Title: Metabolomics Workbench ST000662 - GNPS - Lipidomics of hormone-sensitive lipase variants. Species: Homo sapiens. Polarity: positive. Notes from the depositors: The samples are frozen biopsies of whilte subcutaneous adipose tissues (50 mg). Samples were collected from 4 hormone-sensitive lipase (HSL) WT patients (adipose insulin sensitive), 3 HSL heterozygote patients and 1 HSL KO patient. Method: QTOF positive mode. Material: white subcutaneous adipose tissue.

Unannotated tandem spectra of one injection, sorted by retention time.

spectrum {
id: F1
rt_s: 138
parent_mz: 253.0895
59.0643 47
114.9527 4
116.9687 86
134.9784 7
195.0359 100
253.0902 11
}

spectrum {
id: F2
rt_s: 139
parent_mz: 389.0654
116.9686 32
134.9789 4
195.0363 100
371.0556 19
389.0645 7
}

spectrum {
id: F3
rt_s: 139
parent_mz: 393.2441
59.0641 9
113.1329 6
116.9693 31
121.0284 4
149.0247 100
150.0277 7
167.0350 19
179.1428 10
195.0379 50
199.1462 22
207.1106 6
208.0689 8
232.9841 34
267.1463 3
273.0988 13
293.0088 10
311.1858 24
319.1948 33
334.1779 7
337.3249 11
351.1842 33
375.3228 4
393.2422 73
}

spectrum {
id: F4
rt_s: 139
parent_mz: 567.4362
59.0655 10
354.2574 4
407.2008 1
485.1208 2
487.2608 2
491.2851 2
507.2629 1
509.3065 18
509.3810 2
526.1907 1
567.4417 100
}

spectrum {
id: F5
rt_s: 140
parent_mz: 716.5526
133.0852 5
184.0720 2
221.1337 1
309.1970 2
329.3060 2
434.0409 3
557.1635 11
557.1740 1
557.1879 2
616.1778 42
617.1885 2
654.9924 2
655.1279 5
673.1287 2
676.1735 2
698.4479 2
698.5336 3
699.5278 20
716.5504 100
}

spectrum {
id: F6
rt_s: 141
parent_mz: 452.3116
59.0632 3
127.0876 1
149.0209 3
195.0372 5
217.0180 2
239.1479 2
258.1630 3
258.2774 14
266.2817 2
280.2992 27
298.3099 12
321.2144 2
351.1670 2
375.3066 1
378.2776 2
392.1760 1
392.2750 1
392.2870 2
393.1429 1
403.2470 3
403.2898 2
409.2717 1
417.3287 2
420.3397 2
434.3011 17
435.3665 12
452.3130 100
}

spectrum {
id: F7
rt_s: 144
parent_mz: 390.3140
116.9678 51
117.9720 16
134.9782 6
135.9798 3
195.0358 100
196.0398 100
301.2902 3
319.2987 11
336.3270 22
349.1714 4
372.0560 32
372.3036 4
390.3156 29
}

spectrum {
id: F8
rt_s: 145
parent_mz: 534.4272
59.0633 13
59.0895 1
178.0866 1
195.0337 2
196.0411 1
279.2477 1
295.2223 1
321.2112 5
340.1196 1
340.1847 1
369.0193 2
397.0378 1
397.0532 4
409.0702 1
420.3076 1
427.0902 2
429.3425 1
439.1304 6
457.3074 3
474.2043 2
499.2140 2
516.4325 2
517.2190 2
517.2606 2
534.4290 100
}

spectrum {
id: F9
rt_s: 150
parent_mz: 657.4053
116.9675 3
195.0355 52
557.1649 7
584.2552 3
616.1762 100
640.3126 10
657.4072 17
}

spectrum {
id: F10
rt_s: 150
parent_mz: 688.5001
171.1034 2
184.0700 7
227.1269 21
397.2215 34
415.2333 26
483.3652 40
501.3848 2
570.1779 3
616.1636 4
626.4465 3
628.1673 3
630.1924 5
653.4650 54
671.4687 10
671.4935 8
688.5025 100
}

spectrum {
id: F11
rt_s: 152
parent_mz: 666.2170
59.0529 2
117.0925 2
159.1381 1
175.1333 2
176.1336 1
233.1750 3
234.1779 1
291.2171 1
344.3070 4
346.3052 2
407.3020 1
442.2850 2
444.2846 1
465.3494 2
554.2500 7
556.2454 3
605.1520 1
606.1467 1
619.1646 2
625.4616 1
630.1668 2
633.1723 2
648.1707 4
649.1747 2
649.4847 1
657.4889 8
657.9915 3
666.2159 100
}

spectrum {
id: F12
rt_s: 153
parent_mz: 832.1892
116.9680 1
195.0357 10
196.0403 2
521.1404 4
594.1689 7
616.1727 1
638.1553 22
656.1670 3
772.0739 1
772.4484 1
794.0644 1
829.5430 1
832.1865 100
}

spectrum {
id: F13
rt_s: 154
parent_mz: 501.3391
59.0693 1
165.0926 2
195.0348 8
195.0545 3
219.0577 2
307.1985 4
321.2159 4
337.3055 2
381.2298 1
441.1556 4
441.2237 4
443.2469 2
465.2423 3
465.2727 1
468.3739 7
484.3593 11
499.7503 2
501.3459 100
}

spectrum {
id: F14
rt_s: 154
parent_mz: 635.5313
195.0354 1
321.2108 37
321.2329 2
339.2190 3
353.2635 4
355.8776 1
441.9863 8
494.3881 3
500.1698 7
558.1584 2
589.3309 2
616.1778 4
617.1871 3
617.4254 2
618.0106 6
618.1688 3
618.1845 2
635.5283 100
}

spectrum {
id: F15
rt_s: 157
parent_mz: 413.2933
59.0634 9
60.0688 1
60.0899 1
98.9773 3
148.8897 1
175.0451 1
195.0329 1
217.0160 1
218.0190 1
219.0275 1
219.1097 1
232.9820 7
279.2185 1
293.0035 7
295.2347 2
301.1454 1
349.2409 8
350.2429 1
351.2568 4
353.0585 1
353.2779 1
354.3403 2
367.2527 1
395.2875 6
395.3094 1
396.2756 1
396.3141 1
413.2944 100
}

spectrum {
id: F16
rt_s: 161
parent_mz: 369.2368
59.0624 9
98.9748 6
101.0583 3
155.0814 3
211.0992 4
268.1286 6
295.1964 14
309.2114 100
310.2057 13
327.0722 6
327.2190 12
328.2308 5
351.2737 3
351.2816 8
369.2368 73
}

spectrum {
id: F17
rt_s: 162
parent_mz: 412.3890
59.0641 85
60.0813 4
87.0471 5
100.1155 10
117.0896 4
149.0247 3
150.0232 10
155.0748 4
195.0357 8
217.0164 12
218.0224 15
232.9830 12
249.1652 4
293.0134 8
311.2156 23
311.2487 14
349.2487 7
352.0395 4
352.2248 4
354.2111 16
370.2240 9
371.2166 3
377.1994 4
377.3460 5
394.3375 4
395.2001 6
395.2650 13
412.3868 100
}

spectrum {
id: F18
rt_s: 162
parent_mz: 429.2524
59.0636 5
86.0980 6
116.9679 7
165.0914 21
195.0368 14
235.0686 11
235.1792 52
295.1947 85
309.2111 26
313.2057 14
327.2235 5
329.0018 6
347.2324 5
353.0420 4
369.2346 23
371.0540 40
429.2547 100
}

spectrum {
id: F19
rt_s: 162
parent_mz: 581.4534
59.0628 13
59.0763 2
196.1338 1
225.1370 2
257.1326 2
273.1824 3
311.2999 4
347.2271 3
387.3169 3
427.3577 14
443.2952 2
477.2509 4
477.2791 2
487.3769 12
489.3295 3
505.3515 5
505.3904 45
521.2344 4
521.3040 2
521.4314 5
523.2786 5
545.4909 2
553.3421 3
563.3898 10
581.4521 100
}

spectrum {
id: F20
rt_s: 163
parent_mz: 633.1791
497.1439 2
498.1499 27
511.1584 2
527.1500 2
555.1515 9
556.1528 7
557.1672 4
560.1499 7
571.1783 31
573.1583 5
615.1677 11
616.1757 54
618.1509 4
631.1630 2
633.1777 100
}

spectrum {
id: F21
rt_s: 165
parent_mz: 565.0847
195.0362 25
268.9504 4
310.9970 6
329.0082 14
353.0453 3
371.0543 100
505.2783 5
565.0793 8
}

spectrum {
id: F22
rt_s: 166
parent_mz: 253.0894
59.0642 43
88.9386 3
114.9526 4
116.9686 84
134.9790 7
152.9890 4
195.0359 100
253.0876 8
}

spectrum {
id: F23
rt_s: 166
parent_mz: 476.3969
59.0630 8
177.0905 3
195.0350 6
400.3333 100
418.3445 47
441.3540 5
459.2935 3
476.3964 50
}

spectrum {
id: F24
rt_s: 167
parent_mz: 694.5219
59.0510 3
117.0936 5
175.1311 5
184.0735 6
233.1746 8
262.1959 2
291.2175 5
309.2354 2
349.2565 3
407.3000 4
415.8152 1
444.8400 2
465.3410 3
523.3979 2
558.4197 2
579.5349 25
598.4491 1
616.1807 6
632.1902 2
634.1772 9
656.4808 3
674.2390 1
674.5049 4
677.4791 2
677.4945 2
686.0095 14
686.5094 3
694.5225 100
}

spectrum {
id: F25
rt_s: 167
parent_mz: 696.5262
133.0862 2
177.1127 1
184.0733 4
221.1387 2
309.2786 39
353.3036 2
507.3625 2
581.5424 2
592.1778 3
636.1605 5
664.4563 10
678.4726 2
679.5001 12
696.5251 100
}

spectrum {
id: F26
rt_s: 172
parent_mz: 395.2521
59.0609 2
98.9407 2
127.0909 2
140.9872 6
148.8921 4
189.0924 3
191.1011 2
195.0369 12
201.0430 23
201.1129 2
219.0507 4
232.9832 5
233.9869 8
268.1374 2
293.0073 5
294.0099 7
321.2105 55
321.2348 2
335.0489 8
335.2263 16
337.2151 7
353.1782 3
378.3267 8
395.2559 100
}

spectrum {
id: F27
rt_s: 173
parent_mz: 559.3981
59.0634 100
111.0952 11
139.1095 22
195.0372 61
225.1653 12
360.0710 40
365.2112 20
374.1014 21
376.0959 21
403.2133 21
412.3113 27
427.2020 16
453.2133 23
469.2296 35
476.0362 17
476.2963 12
477.2573 12
485.2070 41
499.1566 18
499.2954 21
518.9473 24
524.3907 36
524.4262 18
524.4763 12
541.3983 19
542.4014 25
557.6807 19
}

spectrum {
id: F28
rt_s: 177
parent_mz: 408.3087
81.0208 14
94.0270 6
122.0597 4
136.0742 3
149.0226 6
150.0883 5
164.1037 7
178.1207 9
192.1363 9
195.0356 4
206.1518 10
214.1535 4
220.1659 7
221.1744 64
222.1827 7
236.1651 3
248.1638 6
249.1693 4
250.1775 100
251.0464 6
266.1734 33
334.3050 4
362.3040 23
391.3525 5
406.2934 15
408.3082 87
}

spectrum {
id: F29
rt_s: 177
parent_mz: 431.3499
116.9679 24
134.9779 5
167.0705 4
195.0356 64
228.1961 3
237.0834 100
244.1927 5
431.3521 27
}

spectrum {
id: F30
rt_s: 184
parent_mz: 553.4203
59.0652 39
116.9653 6
148.0300 11
195.0331 21
209.0843 23
298.2853 6
359.1514 17
371.0905 10
419.2036 11
493.2122 8
493.3188 16
512.2823 4
535.2932 12
535.3520 12
535.4385 21
553.4154 100
}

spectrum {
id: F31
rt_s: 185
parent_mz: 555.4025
59.0626 24
60.0474 2
133.0872 5
195.0347 29
211.0327 3
211.0635 3
217.0194 4
281.0515 20
282.0491 2
309.2123 21
309.2323 5
355.0609 2
355.0808 8
356.0681 25
361.2638 8
367.2811 4
371.1010 16
372.1011 18
383.2457 18
391.0128 4
421.2596 2
430.0999 8
443.2629 13
466.1826 7
495.2422 25
509.3666 9
511.2388 7
555.3951 100
}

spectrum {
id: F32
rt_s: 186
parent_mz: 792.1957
309.2080 1
310.2118 1
311.2180 1
388.2444 1
446.2413 2
447.2487 4
448.2487 3
539.1632 1
570.1718 1
598.1662 18
607.4908 1
615.1762 1
616.1780 5
658.2180 1
674.2208 1
706.0674 1
706.0897 1
732.5473 1
742.5318 1
774.5063 1
774.5575 1
790.0648 1
792.1943 100
}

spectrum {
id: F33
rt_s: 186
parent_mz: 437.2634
59.0653 54
113.1330 4
116.9688 2
195.0376 28
201.0448 6
243.0904 6
243.2899 2
396.2509 8
419.2342 11
419.3411 5
437.2657 100
}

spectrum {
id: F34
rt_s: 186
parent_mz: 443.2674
309.2106 100
323.2264 17
327.2202 8
383.2477 15
443.2681 79
}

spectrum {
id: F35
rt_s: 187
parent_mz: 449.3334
59.0635 20
59.0734 4
104.9927 10
195.0359 10
307.2460 19
307.2628 4
309.2108 29
325.2633 10
335.2492 5
345.2354 5
367.2818 100
372.9832 5
375.2328 4
389.2428 6
389.2629 30
405.2696 10
431.3463 7
431.3578 16
432.2752 4
}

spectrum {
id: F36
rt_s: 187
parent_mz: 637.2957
232.9831 21
293.0017 6
325.0323 14
441.9814 4
442.9910 4
496.4079 4
503.2400 59
517.2504 16
521.2475 5
577.2787 100
619.0110 5
637.2947 62
}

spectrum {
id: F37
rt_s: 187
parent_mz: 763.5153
309.2108 17
327.2211 2
365.2387 1
383.2484 11
401.2575 9
419.2239 11
475.2920 3
635.4920 13
653.5045 20
667.5178 2
690.4583 1
690.4886 1
727.5381 29
763.5166 100
}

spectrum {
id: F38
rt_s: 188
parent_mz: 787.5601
309.2097 23
383.2458 9
401.2570 4
443.2682 86
635.4919 8
653.4983 10
727.5415 34
787.5611 100
}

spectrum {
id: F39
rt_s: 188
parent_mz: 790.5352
184.0739 2
309.2103 10
311.2213 2
327.2183 2
383.2456 5
443.2649 3
445.2717 3
446.2427 52
605.5500 2
653.4944 2
727.5396 4
730.5487 2
790.5353 100
}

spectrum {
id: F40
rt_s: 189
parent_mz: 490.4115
59.0636 6
150.0664 4
151.0754 7
313.2782 6
389.2503 3
414.3497 100
432.3617 48
455.3762 4
490.4132 32
}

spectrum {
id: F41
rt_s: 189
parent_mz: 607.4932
195.0350 4
217.0167 18
323.2253 100
341.2340 6
413.2679 35
413.3057 4
547.2290 4
547.2597 5
563.2557 8
607.4962 77
}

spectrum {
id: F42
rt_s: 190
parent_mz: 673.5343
329.2434 100
367.2829 19
389.2677 10
599.4861 3
613.5029 28
613.5334 3
614.1669 4
614.1818 7
615.1827 6
615.2179 4
616.1811 17
631.5085 5
632.1857 8
638.1685 4
673.5305 92
}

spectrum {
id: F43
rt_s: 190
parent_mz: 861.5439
232.9821 3
325.0315 7
503.2388 24
503.3522 2
517.2524 13
559.2634 4
577.2747 64
765.4842 3
861.5479 100
}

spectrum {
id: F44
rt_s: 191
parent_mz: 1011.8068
309.2101 4
383.2493 3
635.4795 5
653.5057 5
667.5197 100
727.5329 9
1011.8148 86
}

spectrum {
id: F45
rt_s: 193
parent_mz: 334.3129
57.0739 2
67.0570 3
81.0716 5
95.0869 6
109.1026 3
121.1008 2
123.1175 2
135.1170 3
140.1180 3
146.8736 17
148.8891 18
232.9831 60
250.9935 5
256.9659 2
293.0043 38
299.2753 3
311.0165 3
317.2854 22
317.3034 15
334.3106 100
}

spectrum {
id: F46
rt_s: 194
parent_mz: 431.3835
116.9685 28
134.9772 6
151.0749 6
167.0722 7
195.0360 75
237.0833 100
371.2304 4
373.1985 5
413.3424 5
431.3834 17
}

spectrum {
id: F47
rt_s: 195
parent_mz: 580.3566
116.9689 10
195.0355 100
363.2614 4
364.2643 5
562.3303 3
580.3604 52
}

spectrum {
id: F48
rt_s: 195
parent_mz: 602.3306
123.1136 24
125.0956 9
171.1182 21
189.0553 10
190.0549 9
195.0354 69
199.1457 9
217.0174 63
218.0226 12
221.1719 40
235.1555 10
250.1792 15
265.1972 17
266.1791 21
313.1899 26
363.2630 9
408.3094 100
418.2744 10
455.3445 24
464.2691 23
472.2193 17
510.3684 22
540.2856 11
542.1496 11
567.4131 19
584.4144 17
584.4543 13
585.4402 12
}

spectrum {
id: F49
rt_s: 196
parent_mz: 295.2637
59.0642 3
101.1084 5
116.9687 65
133.1035 3
134.9788 10
163.1500 3
195.0357 94
237.0829 100
245.2260 10
263.2368 13
295.2626 21
}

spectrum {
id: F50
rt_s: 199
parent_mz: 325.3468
69.0740 3
223.1082 7
283.1726 6
284.2933 100
307.3396 5
}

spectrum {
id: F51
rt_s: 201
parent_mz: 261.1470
98.9771 100
99.9797 19
135.0820 6
140.0016 24
141.0034 9
158.9978 26
159.0315 10
173.1299 7
177.0759 3
177.0863 10
201.0447 39
201.0577 16
243.0892 32
243.1382 12
}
